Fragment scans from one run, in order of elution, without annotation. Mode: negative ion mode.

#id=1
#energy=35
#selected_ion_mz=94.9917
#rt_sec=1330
58.9707; 1.3
68.0130; 3.9
76.9688; 100.0
78.9176; 2.2
94.9918; 76.1

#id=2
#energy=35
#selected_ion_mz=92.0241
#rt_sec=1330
50.0024; 6.5
51.0057; 1.7
64.0180; 2.2
65.0133; 100.0
65.9973; 1.0
75.9892; 1.2
92.0242; 60.0

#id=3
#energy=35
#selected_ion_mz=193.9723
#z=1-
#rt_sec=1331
86.8960; 1.2
97.0397; 1.6
110.0353; 1.4
191.9751; 3.7
193.9725; 100.0

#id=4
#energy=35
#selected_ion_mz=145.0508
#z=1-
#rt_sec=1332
56.9734; 1.5
64.0181; 4.4
65.0133; 7.6
69.9981; 1.4
70.0329; 1.3
70.0436; 1.9
71.9754; 1.4
73.0469; 1.3
77.0134; 9.6
90.0084; 3.0
91.0290; 3.6
92.0242; 1.9
104.0243; 3.9
105.0321; 3.6
105.0864; 1.4
118.0399; 100.0
119.0240; 2.3
130.0276; 1.8
145.0510; 46.6

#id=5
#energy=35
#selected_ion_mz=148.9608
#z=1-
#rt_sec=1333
64.0180; 1.0
65.0133; 1.4
65.9973; 1.7
67.0288; 0.8
74.9926; 62.1
75.9934; 1.3
81.0446; 0.8
82.0399; 0.8
90.9701; 1.2
100.0391; 0.7
106.0399; 6.0
107.0239; 1.3
108.0554; 0.9
109.0395; 0.7
121.0284; 0.9
121.0508; 1.0
122.0236; 0.8
122.0347; 1.9
148.9609; 100.0

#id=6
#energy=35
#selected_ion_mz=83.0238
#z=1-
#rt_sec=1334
65.0132; 1.8
68.0004; 0.8
83.0238; 100.0

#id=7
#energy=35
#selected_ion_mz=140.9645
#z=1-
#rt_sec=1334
63.9612; 5.1
74.9926; 100.0
75.9934; 2.1
76.9970; 1.2
83.0237; 1.1
97.0397; 1.0
99.0552; 3.6
114.0086; 2.6
140.9648; 1.9

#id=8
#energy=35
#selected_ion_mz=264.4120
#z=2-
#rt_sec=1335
74.9925; 23.9
203.4473; 21.0
203.9464; 32.8
215.9373; 47.1
216.4376; 54.3
216.9366; 33.6
220.2854; 21.6
224.9422; 81.7
225.4426; 75.7
225.9410; 45.3
229.4267; 21.5
229.9258; 20.9
237.9322; 74.3
238.4326; 79.4
238.4445; 18.1
238.9314; 51.1
238.9476; 23.3
246.9363; 18.5
250.9094; 17.5
250.9219; 53.2
251.4216; 100.0
251.9212; 48.0
259.9272; 30.3
260.4265; 43.1
260.9256; 17.6
290.9219; 95.3
308.9332; 53.0
316.9010; 21.4

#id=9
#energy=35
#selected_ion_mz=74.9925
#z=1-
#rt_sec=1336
74.9926; 100.0

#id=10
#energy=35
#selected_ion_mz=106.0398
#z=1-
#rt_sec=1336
56.0284; 0.6
64.0181; 11.3
65.0133; 17.6
65.9974; 0.6
68.8936; 0.5
79.0289; 1.3
103.9120; 0.6
106.0399; 100.0

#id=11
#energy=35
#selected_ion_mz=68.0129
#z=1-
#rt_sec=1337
50.0024; 35.0
65.9973; 3.3
68.0129; 100.0

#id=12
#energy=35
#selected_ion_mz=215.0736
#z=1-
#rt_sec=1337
65.0133; 0.9
65.9570; 10.4
66.9649; 23.7
74.9925; 1.8
92.0494; 3.0
93.0528; 4.1
106.0399; 0.8
132.9834; 2.5
138.0386; 2.7
139.0420; 1.4
142.9964; 4.3
143.9998; 5.1
144.0080; 5.2
147.0999; 9.3
148.9610; 12.8
149.1156; 12.9
158.0074; 1.3
159.0108; 1.9
171.0190; 1.0
173.0460; 0.7
174.0665; 1.0
174.9406; 2.6
188.0462; 0.7
188.0824; 0.8
188.9535; 0.9
192.9507; 2.4
192.9726; 0.8
215.0737; 100.0

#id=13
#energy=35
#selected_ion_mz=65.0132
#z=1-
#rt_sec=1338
64.0055; 2.5
65.0133; 100.0

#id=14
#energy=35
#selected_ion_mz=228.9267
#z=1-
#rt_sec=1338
51.9714; 6.7
65.0133; 9.1
74.9926; 100.0
129.0526; 7.2
133.0398; 6.5
148.8238; 6.5
157.0231; 7.1
160.0508; 6.5
168.8176; 5.6
190.9742; 6.7
202.0620; 10.1
202.0725; 14.7
202.9473; 17.7
210.8662; 6.6
215.9361; 10.0
215.9439; 20.0
216.9936; 43.1
224.9426; 37.8

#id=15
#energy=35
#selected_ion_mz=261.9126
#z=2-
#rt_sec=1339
51.1106; 6.5
60.9918; 13.1
69.4669; 7.1
71.2961; 6.2
74.9925; 26.4
111.8055; 6.2
113.4314; 6.0
122.5002; 6.7
167.4040; 6.2
224.9425; 7.7
226.9153; 7.0
231.9499; 16.7
235.9335; 38.6
236.4338; 13.9
244.9386; 36.4
245.4393; 9.9
248.9233; 24.9
249.4245; 8.4
257.9287; 100.0
258.4295; 36.7
261.9131; 86.8
270.4244; 6.9
270.9182; 47.3
271.4182; 15.2
303.4563; 6.8
318.6140; 7.4
406.5533; 6.4
428.8842; 12.3

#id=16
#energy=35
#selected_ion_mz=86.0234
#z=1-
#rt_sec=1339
58.0285; 3.4
64.0923; 3.2
75.9094; 2.7
83.0881; 2.9
86.0235; 100.0

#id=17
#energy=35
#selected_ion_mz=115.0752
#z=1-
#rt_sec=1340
58.0285; 4.7
59.0126; 4.4
65.0133; 4.9
71.0490; 14.7
73.0395; 37.0
74.9926; 48.9
89.0132; 11.1
115.0753; 100.0

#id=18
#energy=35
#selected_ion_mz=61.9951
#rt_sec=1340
60.9919; 1.0
61.9872; 100.0
61.9952; 59.5

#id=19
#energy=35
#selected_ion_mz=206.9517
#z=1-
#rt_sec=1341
74.9925; 1.2
132.9832; 6.3
206.9518; 100.0

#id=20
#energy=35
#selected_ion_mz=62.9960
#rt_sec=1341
62.9961; 100.0

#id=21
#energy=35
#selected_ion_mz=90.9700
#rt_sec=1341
50.0024; 10.1
59.9660; 1.1
64.0181; 1.2
74.9895; 10.9
90.9701; 100.0

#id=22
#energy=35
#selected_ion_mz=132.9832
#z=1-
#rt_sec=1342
65.0133; 2.7
67.0290; 0.7
74.9926; 7.5
82.0400; 0.8
91.0289; 3.1
92.0242; 0.6
92.0322; 0.6
93.0003; 2.0
105.0447; 0.6
106.0398; 2.9
132.9833; 100.0

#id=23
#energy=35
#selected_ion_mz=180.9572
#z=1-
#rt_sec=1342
74.8847; 2.2
74.9926; 100.0
75.8766; 2.4
82.0399; 4.5
83.0238; 2.2
87.9393; 2.0
133.1103; 3.0
138.0664; 3.6
139.9449; 2.4
140.9646; 41.9
154.0403; 6.4
158.9752; 19.3
180.9572; 3.3

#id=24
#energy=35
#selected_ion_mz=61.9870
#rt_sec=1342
60.9919; 1.0
61.9872; 100.0
61.9952; 58.4

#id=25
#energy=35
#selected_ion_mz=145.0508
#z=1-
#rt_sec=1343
59.0098; 1.9
59.9907; 1.7
64.0180; 4.7
65.0133; 7.0
70.0129; 1.7
77.0133; 9.5
81.0447; 1.9
90.0086; 2.1
91.0291; 3.3
100.9247; 2.0
104.0243; 4.7
105.0321; 3.3
118.0399; 100.0
119.0239; 2.7
130.0267; 1.9
145.0510; 39.4

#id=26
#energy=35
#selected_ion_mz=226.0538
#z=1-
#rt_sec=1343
57.0334; 81.1
63.9612; 4.2
64.9689; 3.3
66.0085; 2.0
72.8881; 1.4
72.9915; 1.6
74.9924; 4.2
91.0289; 1.8
92.0493; 7.8
93.0334; 2.6
141.0006; 26.0
156.0115; 100.0
172.0506; 3.1
185.0819; 1.7
191.9796; 1.7
199.0620; 7.3
208.0430; 1.8
212.9456; 2.4
226.0539; 52.1

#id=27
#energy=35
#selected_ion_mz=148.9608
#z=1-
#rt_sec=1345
65.0133; 1.7
65.9973; 1.4
74.9926; 56.9
75.9934; 1.0
81.0445; 1.2
106.0399; 4.9
107.0239; 1.0
121.0286; 0.7
121.0508; 1.0
122.0348; 1.9
148.9609; 100.0

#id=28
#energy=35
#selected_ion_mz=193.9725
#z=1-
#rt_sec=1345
74.9924; 1.5
88.8608; 1.3
95.0240; 1.6
100.0933; 1.2
109.0396; 1.9
127.0836; 1.6
142.0867; 1.5
149.0013; 1.2
152.9000; 1.3
167.0347; 1.3
187.8211; 1.5
191.9754; 1.9
193.9725; 100.0

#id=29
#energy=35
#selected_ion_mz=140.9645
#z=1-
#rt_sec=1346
63.9612; 4.8
74.9926; 100.0
97.0393; 1.1
99.0551; 2.8
114.0088; 1.4

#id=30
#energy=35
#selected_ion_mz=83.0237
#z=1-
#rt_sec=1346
65.0133; 1.9
65.9973; 0.7
68.0004; 1.0
83.0238; 100.0

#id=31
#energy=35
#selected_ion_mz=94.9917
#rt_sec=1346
58.9707; 1.3
68.0130; 3.8
76.9688; 100.0
78.9177; 2.4
94.9918; 73.9

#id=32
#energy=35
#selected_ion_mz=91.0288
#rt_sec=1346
50.0024; 22.5
59.9661; 1.8
63.9664; 1.1
64.0055; 2.0
64.0181; 3.8
65.0133; 1.2
69.9499; 1.1
69.9522; 1.1
74.9896; 16.5
91.0290; 100.0

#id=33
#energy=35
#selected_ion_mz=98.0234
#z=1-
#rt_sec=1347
66.0086; 5.2
69.9536; 1.8
70.0285; 2.3
73.0802; 1.8
75.9816; 1.4
80.0129; 2.8
80.0240; 2.7
98.0235; 100.0

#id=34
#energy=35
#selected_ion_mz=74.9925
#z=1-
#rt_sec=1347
74.9926; 100.0

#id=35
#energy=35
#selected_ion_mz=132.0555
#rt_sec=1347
50.0024; 2.2
59.0126; 2.4
64.0180; 6.5
65.0133; 14.4
67.0289; 65.8
74.9925; 13.0
77.0132; 2.5
81.0446; 18.3
89.0133; 1.3
89.9798; 1.1
90.0166; 2.2
90.0336; 2.6
91.0289; 100.0
92.0322; 1.1
93.0000; 1.4
105.0446; 30.1
106.0398; 1.7
117.8670; 1.1
132.0556; 88.1

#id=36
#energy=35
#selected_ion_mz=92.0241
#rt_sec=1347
50.0024; 6.8
51.0058; 1.9
64.0055; 1.3
64.0180; 1.4
65.0133; 100.0
65.9973; 1.6
92.0241; 60.9

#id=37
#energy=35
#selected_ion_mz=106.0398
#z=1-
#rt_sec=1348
64.0180; 10.9
65.0133; 14.3
106.0399; 100.0

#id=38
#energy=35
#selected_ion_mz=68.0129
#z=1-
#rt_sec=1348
50.0024; 36.2
65.9974; 3.1
68.0130; 100.0

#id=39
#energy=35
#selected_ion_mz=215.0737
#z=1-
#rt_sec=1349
63.9611; 0.6
64.9690; 0.8
65.9570; 11.0
66.9648; 23.6
74.9926; 3.0
92.0493; 2.7
93.0526; 3.0
120.0556; 0.6
121.0506; 0.6
132.0554; 0.7
132.9832; 3.0
138.0384; 1.7
139.0418; 1.6
142.9963; 3.4
143.9999; 4.1
144.0079; 4.9
147.0999; 7.5
148.9609; 13.9
149.1155; 10.7
158.0074; 1.6
159.0107; 2.2
173.0821; 1.0
174.9403; 2.9
188.0458; 1.2
188.9535; 1.0
192.9512; 2.3
192.9715; 0.8
215.0736; 100.0

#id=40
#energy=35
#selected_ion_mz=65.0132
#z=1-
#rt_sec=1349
64.0054; 2.3
65.0133; 100.0

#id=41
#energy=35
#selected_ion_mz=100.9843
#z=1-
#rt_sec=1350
56.9946; 48.4
58.0286; 98.6
60.9920; 14.9
73.0394; 14.1
74.9925; 100.0
91.0711; 12.6
95.9593; 13.1

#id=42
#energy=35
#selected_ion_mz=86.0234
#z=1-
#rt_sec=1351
58.0286; 2.7
72.8932; 3.0
76.0065; 2.7
86.0235; 100.0

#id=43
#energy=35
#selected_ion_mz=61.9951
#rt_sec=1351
60.9919; 0.9
61.9872; 100.0
61.9952; 60.9

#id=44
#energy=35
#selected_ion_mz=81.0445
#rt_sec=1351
64.0181; 4.3
65.0133; 17.9
76.9328; 0.6
81.0446; 100.0

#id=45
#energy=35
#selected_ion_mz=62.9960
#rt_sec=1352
60.9919; 0.5
62.9961; 100.0

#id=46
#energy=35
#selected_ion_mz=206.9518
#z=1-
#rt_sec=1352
74.9925; 1.0
82.0399; 0.5
132.9833; 6.3
188.9414; 0.5
206.9519; 100.0

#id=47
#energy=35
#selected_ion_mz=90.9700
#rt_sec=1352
50.0024; 16.7
51.9304; 0.7
59.9661; 1.2
64.0181; 2.6
65.0133; 1.2
74.9896; 11.9
81.9928; 0.9
90.9701; 100.0

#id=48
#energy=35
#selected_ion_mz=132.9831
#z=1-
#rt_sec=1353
64.0180; 0.6
65.0132; 2.6
67.0288; 0.8
74.9925; 8.3
82.0397; 0.6
91.0289; 2.5
92.0241; 0.7
92.0324; 0.5
93.0000; 1.5
105.0443; 0.7
106.0398; 2.6
132.9832; 100.0

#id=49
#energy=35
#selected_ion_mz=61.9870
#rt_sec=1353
60.9919; 1.1
61.9872; 100.0
61.9952; 61.3

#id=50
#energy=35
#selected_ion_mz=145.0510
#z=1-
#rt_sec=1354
53.0830; 1.3
62.0120; 1.6
64.0181; 4.3
65.0133; 7.0
77.0133; 8.7
90.0087; 2.6
91.0288; 1.9
92.0242; 1.6
100.9248; 1.8
101.0598; 1.6
104.0241; 3.0
105.0322; 2.1
118.0400; 100.0
130.0279; 2.3
131.1517; 1.7
145.0510; 48.9

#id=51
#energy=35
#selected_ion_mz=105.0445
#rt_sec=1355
51.0325; 0.6
52.0663; 0.7
64.0181; 27.6
65.0133; 4.5
76.9901; 1.3
78.0337; 2.6
79.0290; 0.7
90.9700; 0.9
105.0446; 100.0

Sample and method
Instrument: Q Exactive
Method: HILIC negative mode DDA
Run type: pooled QC
This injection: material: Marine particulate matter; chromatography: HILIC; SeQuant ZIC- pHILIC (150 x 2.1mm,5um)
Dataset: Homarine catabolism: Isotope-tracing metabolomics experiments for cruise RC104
